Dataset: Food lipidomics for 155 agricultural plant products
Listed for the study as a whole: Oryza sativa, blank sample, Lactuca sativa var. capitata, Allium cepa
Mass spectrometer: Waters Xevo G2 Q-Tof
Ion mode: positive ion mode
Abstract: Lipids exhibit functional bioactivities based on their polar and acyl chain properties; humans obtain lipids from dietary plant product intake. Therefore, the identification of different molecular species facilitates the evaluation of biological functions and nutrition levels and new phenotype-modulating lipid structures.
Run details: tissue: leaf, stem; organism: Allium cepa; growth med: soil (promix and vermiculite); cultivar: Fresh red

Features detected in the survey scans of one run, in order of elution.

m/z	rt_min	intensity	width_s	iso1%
782.577	10.77	6.9e2	2	-
536.433	10.77	6.8e2	2	-
893.511	10.77	4.0e2	2	-
1217.949	10.77	3.0e2	2	-
149.931	10.77	1.1e3	3	-
871.573	10.77	1.1e3	4	-
690.511	10.77	6.7e2	2	-
427.376	10.77	4.2e2	6	-
209.079	10.77	3.4e2	4	-
690.504	10.78	4.8e2	2	-
866.833	10.78	5.7e2	2	-
916.878	10.78	3.1e2	1	-
979.883	10.79	3.8e2	2	-
1235.089	10.79	3.1e2	2	-
1234.113	10.79	3.0e2	3	-
893.543	10.79	8.7e2	1	-
873.572	10.79	4.1e2	2	-
111.089	10.79	3.7e2	3	-
895.540	10.79	2.9e2	3	-
712.490	10.79	2.7e2	3	-
714.511	10.80	6.5e2	4	37
914.873	10.80	3.4e2	2	-
279.157	10.80	4.8e2	3	-
537.446	10.80	4.8e2	1	-
782.571	10.80	4.5e2	2	-
167.034	10.80	4.8e2	4	-
130.048	10.80	4.0e2	2	-
1233.070	10.81	5.0e2	5	82
758.560	10.81	3.2e2	2	-
917.875	10.81	3.2e2	2	-
917.914	10.81	3.8e2	1	-
171.151	10.81	3.4e2	2	-
338.336	10.83	2.7e2	2	-
893.531	10.83	8.4e2	2	-
279.154	10.83	4.8e2	2	-
167.039	10.83	4.2e2	4	-
392.286	10.83	4.1e2	3	-
758.586	10.83	4.0e2	3	-
978.914	10.83	2.9e2	2	-
688.497	10.83	2.6e2	2	-
167.031	10.83	2.5e2	2	-
536.424	10.83	4.9e2	3	-
988.951	10.84	3.8e2	2	-
391.281	10.84	1.6e3	3	-
690.504	10.84	6.4e2	5	48
714.482	10.84	2.9e2	3	-
997.969	10.85	4.4e2	1	-
758.557	10.85	2.6e2	3	-
536.440	10.85	7.2e2	1	-
893.565	10.85	3.8e2	3	-
916.882	10.86	1.3e3	5	73
871.564	10.86	9.4e2	2	-
1045.939	10.86	3.6e2	2	-
1234.087	10.86	3.1e2	4	-
147.931	10.86	9.8e2	8	-
188.959	10.86	8.2e2	23	-
894.533	10.86	4.4e2	2	-
677.717	10.86	4.0e2	1	-
149.023	10.86	1.2e3	15	-
1371.444	10.86	3.6e2	1	-
677.703	10.87	4.5e2	2	-
950.894	10.87	4.5e2	3	-
957.894	10.87	4.3e2	3	-
392.296	10.87	3.2e2	2	-
1045.802	10.87	2.7e2	3	-
338.341	10.88	5.0e2	7	-
1234.102	10.88	4.7e2	2	-
721.754	10.88	4.4e2	2	-
714.513	10.88	4.4e2	4	-
995.928	10.89	7.5e2	4	64
1043.770	10.89	5.4e2	5	69
129.102	10.89	4.5e2	2	-
118.087	10.89	3.6e2	5	-
917.857	10.89	3.5e2	2	-
1045.737	10.89	3.5e2	2	-
871.589	10.89	6.0e2	2	-
1233.092	10.89	5.1e2	3	-
690.510	10.90	7.2e2	5	-
392.280	10.90	4.2e2	3	-
1046.785	10.90	2.8e2	2	-
678.726	10.90	2.6e2	3	-
981.919	10.90	9.4e2	4	-
677.706	10.90	5.2e2	2	-
906.900	10.90	2.7e2	4	-
980.923	10.91	6.0e2	2	-
894.552	10.91	3.7e2	6	-
575.505	10.91	3.1e2	3	-
914.870	10.91	1.3e3	4	-
916.894	10.91	7.1e2	2	-
720.762	10.91	6.4e2	3	-
167.034	10.91	5.3e2	3	-
714.493	10.91	3.9e2	2	-
279.153	10.91	3.8e2	3	-
1045.780	10.92	6.2e2	3	-
392.288	10.92	6.2e2	6	-
118.090	10.92	5.3e2	2	-
241.201	10.92	3.7e2	2	-
199.175	10.92	3.3e2	2	-
695.473	10.92	2.7e2	4	-
1046.754	10.92	3.9e2	2	-
